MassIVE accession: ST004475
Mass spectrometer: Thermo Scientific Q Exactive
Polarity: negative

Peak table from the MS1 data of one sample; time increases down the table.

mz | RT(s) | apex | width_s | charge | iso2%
405.213 | 340 | 6.8e4 | 4 | - | -
377.218 | 340 | 6.2e4 | 4 | - | -
108.046 | 340 | 5.8e4 | 8 | - | -
127.077 | 340 | 5.5e4 | 6 | - | -
235.182 | 340 | 5.5e4 | 4 | - | -
417.322 | 340 | 5.5e4 | 5 | - | -
415.234 | 340 | 5.3e4 | 4 | - | -
493.265 | 340 | 5.2e4 | 4 | - | -
235.974 | 340 | 5.1e4 | 9 | - | -
435.260 | 340 | 5.0e4 | 4 | - | -
431.228 | 340 | 4.9e4 | 5 | - | -
435.223 | 340 | 4.6e4 | 4 | - | -
389.218 | 340 | 4.6e4 | 4 | - | -
491.286 | 340 | 4.6e4 | 5 | - | -
245.103 | 340 | 4.3e4 | 8 | - | -
459.260 | 340 | 4.2e4 | 4 | - | -
186.017 | 340 | 4.1e4 | 4 | - | -
519.317 | 340 | 4.1e4 | 5 | - | -
135.051 | 340 | 3.9e4 | 7 | - | -
445.244 | 340 | 3.8e4 | 4 | - | -
264.094 | 340 | 3.8e4 | 4 | - | -
511.275 | 340 | 3.6e4 | 4 | - | -
535.290 | 340 | 3.6e4 | 4 | - | -
551.307 | 340 | 3.4e4 | 4 | - | -
196.025 | 340 | 3.4e4 | 6 | - | -
421.208 | 340 | 3.4e4 | 3 | - | -
569.317 | 340 | 3.3e4 | 4 | - | -
363.203 | 341 | 2.1e5 | 5 | 1 | -
97.066 | 341 | 1.9e5 | 5 | - | -
99.045 | 341 | 1.8e5 | 6 | - | -
305.161 | 341 | 1.7e5 | 4 | - | -
168.067 | 341 | 1.7e5 | 4 | - | -
180.957 | 341 | 1.6e5 | 4 | - | -
437.239 | 341 | 1.5e5 | 4 | - | -
105.955 | 341 | 1.4e5 | 5 | - | -
265.075 | 341 | 1.3e5 | 6 | - | -
421.244 | 341 | 1.2e5 | 5 | - | -
333.156 | 341 | 1.0e5 | 4 | - | -
241.108 | 341 | 9.5e4 | 4 | - | -
111.045 | 341 | 9.1e4 | 11 | - | -
137.061 | 341 | 9.1e4 | 5 | - | -
95.050 | 341 | 8.3e4 | 5 | - | -
477.270 | 341 | 8.0e4 | 5 | - | -
217.108 | 341 | 7.8e4 | 4 | - | -
321.156 | 341 | 7.5e4 | 5 | - | -
331.176 | 341 | 7.5e4 | 6 | - | -
433.244 | 341 | 7.2e4 | 5 | - | -
335.171 | 341 | 7.1e4 | 4 | - | -
275.150 | 341 | 7.0e4 | 4 | - | -
243.124 | 341 | 6.6e4 | 9 | - | -
301.166 | 341 | 6.5e4 | 4 | - | -
449.239 | 341 | 6.1e4 | 4 | - | -
205.989 | 341 | 6.1e4 | 4 | - | -
393.213 | 341 | 6.0e4 | 4 | - | -
177.092 | 341 | 5.9e4 | 5 | - | -
139.077 | 341 | 5.8e4 | 8 | - | -
315.145 | 341 | 5.5e4 | 5 | - | -
417.213 | 341 | 5.3e4 | 4 | - | -
507.280 | 341 | 5.3e4 | 5 | - | -
105.038 | 341 | 5.2e4 | 12 | - | -
321.192 | 341 | 5.2e4 | 6 | - | -
361.223 | 341 | 5.2e4 | 6 | - | -
535.312 | 341 | 5.1e4 | 5 | - | -
345.192 | 341 | 5.1e4 | 6 | - | -
553.322 | 341 | 5.1e4 | 6 | - | -
359.171 | 341 | 5.0e4 | 5 | - | -
479.286 | 341 | 5.0e4 | 5 | - | -
401.218 | 341 | 5.0e4 | 4 | - | -
329.161 | 341 | 5.0e4 | 4 | - | -
359.208 | 341 | 4.9e4 | 6 | - | -
153.093 | 341 | 4.7e4 | 3 | - | -
327.181 | 341 | 4.6e4 | 5 | - | -
166.051 | 341 | 4.5e4 | 8 | - | -
136.052 | 341 | 4.4e4 | 5 | - | -
225.113 | 341 | 4.4e4 | 5 | - | -
343.176 | 341 | 4.4e4 | 4 | - | -
419.265 | 341 | 4.3e4 | 4 | - | -
152.047 | 341 | 4.3e4 | 5 | - | -
291.145 | 341 | 4.3e4 | 5 | - | -
219.087 | 341 | 4.2e4 | 7 | - | -
153.056 | 341 | 4.2e4 | 8 | - | -
463.255 | 341 | 4.2e4 | 4 | - | -
451.255 | 341 | 4.2e4 | 3 | - | -
123.049 | 341 | 4.0e4 | 4 | - | -
387.203 | 341 | 4.0e4 | 8 | - | -
191.108 | 341 | 4.0e4 | 5 | - | -
111.009 | 341 | 3.8e4 | 10 | - | -
124.041 | 341 | 3.8e4 | 9 | - | -
473.275 | 341 | 3.6e4 | 4 | - | -
319.140 | 341 | 3.5e4 | 4 | - | -
461.239 | 341 | 3.5e4 | 4 | - | -
151.077 | 341 | 3.5e4 | 3 | - | -
122.037 | 341 | 3.4e4 | 4 | - | -
287.150 | 341 | 3.4e4 | 6 | - | -
156.067 | 341 | 3.2e4 | 8 | - | -
103.957 | 341 | 3.1e5 | 10 | - | -
135.045 | 341 | 1.7e5 | 11 | - | -
150.002 | 341 | 1.6e5 | 20 | - | -
317.161 | 341 | 1.6e5 | 5 | - | -
259.119 | 341 | 1.4e5 | 6 | - | -
311.169 | 341 | 1.3e5 | 11 | 1 | -
88.040 | 341 | 1.3e5 | 10 | - | -
519.348 | 341 | 1.0e5 | 8 | 1 | -
137.036 | 341 | 8.5e4 | 9 | - | -
299.150 | 341 | 8.3e4 | 5 | - | -
273.134 | 341 | 7.8e4 | 5 | - | -
277.129 | 341 | 7.7e4 | 5 | - | -
183.066 | 341 | 7.5e4 | 9 | - | -
347.171 | 341 | 7.4e4 | 5 | - | -
215.092 | 341 | 7.0e4 | 9 | - | -
203.092 | 341 | 6.6e4 | 6 | - | -
195.103 | 341 | 6.2e4 | 6 | - | -
235.121 | 341 | 5.9e4 | 4 | - | -
373.187 | 341 | 5.8e4 | 6 | - | -
93.035 | 341 | 5.8e4 | 10 | - | -
151.051 | 341 | 5.8e4 | 9 | - | -
253.086 | 341 | 5.7e4 | 9 | - | -
303.145 | 341 | 5.1e4 | 4 | - | -
161.082 | 341 | 5.0e4 | 8 | - | -
204.968 | 341 | 5.0e4 | 4 | - | -
453.234 | 341 | 4.6e4 | 5 | - | -
90.019 | 341 | 4.5e4 | 5 | - | -
184.098 | 341 | 4.2e4 | 8 | - | -
124.007 | 341 | 4.1e4 | 6 | - | -
289.129 | 341 | 4.0e4 | 5 | - | -
109.030 | 341 | 3.9e4 | 8 | - | -
110.025 | 341 | 3.9e4 | 9 | - | -
183.060 | 341 | 3.7e4 | 4 | - | -
403.197 | 341 | 3.7e4 | 4 | - | -
285.182 | 341 | 3.7e4 | 6 | - | -
154.062 | 341 | 3.7e4 | 2 | - | -
139.051 | 341 | 3.5e4 | 7 | - | -
138.056 | 341 | 3.4e4 | 5 | - | -
257.139 | 341 | 3.3e4 | 8 | - | -
109.066 | 341 | 3.1e4 | 8 | - | -
108.013 | 342 | 2.1e5 | 8 | - | -
215.051 | 342 | 1.1e5 | 6 | - | -
137.025 | 342 | 9.0e4 | 8 | - | -
112.041 | 342 | 8.6e4 | 9 | - | -
297.153 | 342 | 7.5e4 | 10 | - | -
239.060 | 342 | 6.1e4 | 10 | - | -
101.061 | 342 | 5.4e4 | 11 | - | -
185.093 | 342 | 3.8e4 | 8 | - | -
223.028 | 342 | 3.5e4 | 8 | - | -
195.077 | 342 | 3.3e4 | 6 | - | -
474.883 | 342 | 3.3e4 | 6 | - | -
165.067 | 342 | 3.2e4 | 7 | - | -
281.108 | 342 | 3.6e5 | 4 | 1 | -
109.041 | 342 | 1.1e5 | 11 | - | -
82.041 | 342 | 9.5e4 | 9 | - | -
82.030 | 342 | 6.0e4 | 9 | - | -
187.097 | 342 | 5.8e4 | 8 | - | -
122.061 | 342 | 5.8e4 | 6 | - | -
251.097 | 342 | 5.5e4 | 4 | - | -
128.045 | 342 | 5.3e4 | 9 | - | -
181.917 | 342 | 3.7e4 | 6 | - | -
148.907 | 343 | 1.2e5 | 3 | - | -
179.919 | 343 | 8.0e4 | 6 | - | -
102.056 | 343 | 3.2e4 | 13 | - | -
181.135 | 343 | 3.1e4 | 5 | - | -
126.056 | 344 | 1.4e5 | 10 | - | -
215.838 | 344 | 5.2e4 | 4 | - | -
278.929 | 344 | 4.8e4 | 6 | - | -
166.015 | 344 | 4.4e4 | 7 | - | -
173.118 | 344 | 3.5e4 | 5 | - | -
96.960 | 344 | 3.5e4 | 5 | - | -
146.908 | 344 | 2.8e5 | 4 | - | -
114.936 | 344 | 2.2e5 | 7 | - | -
186.104 | 344 | 1.6e5 | 10 | 1 | -
95.025 | 344 | 8.5e4 | 9 | - | -
243.010 | 344 | 6.0e4 | 10 | - | -
376.906 | 344 | 4.3e4 | 6 | - | -
213.077 | 344 | 3.7e4 | 10 | - | -
79.957 | 344 | 3.1e4 | 4 | - | -
77.015 | 344 | 3.1e4 | 12 | - | -
136.863 | 345 | 3.4e5 | 2 | - | -
127.897 | 345 | 3.3e5 | 4 | - | -
134.866 | 345 | 3.2e5 | 3 | - | -
87.009 | 345 | 3.2e5 | 4 | - | -
162.940 | 345 | 3.1e5 | 4 | - | -
171.958 | 345 | 2.4e5 | 5 | - | -
155.874 | 345 | 2.3e5 | 3 | - | -
145.051 | 345 | 2.2e5 | 6 | - | -
174.992 | 345 | 1.7e5 | 9 | - | -
195.051 | 345 | 1.4e5 | 4 | - | -
182.922 | 345 | 1.2e5 | 3 | - | -
216.028 | 345 | 1.2e5 | 7 | - | -
165.038 | 345 | 1.0e5 | 5 | - | -
173.956 | 345 | 9.9e4 | 5 | - | -
159.066 | 345 | 9.3e4 | 9 | - | -
136.862 | 345 | 8.8e4 | 2 | - | -
219.002 | 345 | 8.8e4 | 4 | - | -
177.077 | 345 | 7.6e4 | 7 | - | -
157.872 | 345 | 7.3e4 | 3 | - | -
96.970 | 345 | 7.1e4 | 12 | - | -
202.029 | 345 | 6.6e4 | 9 | - | -
224.803 | 345 | 6.2e4 | 3 | - | -
184.919 | 345 | 5.7e4 | 2 | - | -
160.949 | 345 | 5.5e4 | 2 | - | -
122.025 | 345 | 5.4e4 | 11 | - | -
